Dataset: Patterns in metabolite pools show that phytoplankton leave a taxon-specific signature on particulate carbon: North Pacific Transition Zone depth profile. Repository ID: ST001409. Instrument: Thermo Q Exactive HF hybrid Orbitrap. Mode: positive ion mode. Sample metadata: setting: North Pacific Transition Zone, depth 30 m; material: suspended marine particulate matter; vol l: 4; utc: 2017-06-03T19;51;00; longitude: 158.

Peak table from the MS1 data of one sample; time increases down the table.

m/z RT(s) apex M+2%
358.019 404 1.9e5 -
237.181 404 9.2e4 -
347.193 404 7.4e4 -
563.135 405 1.4e5 -
522.415 405 1.3e5 -
76.125 406 2.8e5 -
101.060 406 9.7e4 -
60.045 407 2.3e5 -
76.138 407 1.2e5 -
76.093 407 1.1e5 -
208.174 408 1.2e5 -
465.045 409 4.5e5 -
301.999 409 4.4e5 -
356.020 409 2.1e5 -
269.086 409 2.0e5 -
464.049 409 1.1e5 -
76.126 410 3.2e5 -
151.281 410 2.1e5 -
151.045 410 1.1e5 -
331.008 411 2.7e5 -
153.145 411 2.2e5 -
305.995 411 1.5e5 -
227.530 412 1.9e5 -
127.073 412 1.4e5 -
553.978 412 1.0e5 -
154.151 412 1.0e5 -
253.118 412 1.6e5 -
329.010 413 2.9e5 -
287.163 413 1.1e5 -
231.116 413 8.5e4 -
150.666 414 4.2e5 -
303.997 414 3.9e5 -
75.905 414 3.9e5 -
76.248 414 3.8e5 -
151.625 414 3.7e5 -
267.088 415 4.4e5 -
313.176 415 9.2e4 -
78.083 416 2.2e5 -
76.014 416 1.9e5 -
403.129 417 1.5e5 -
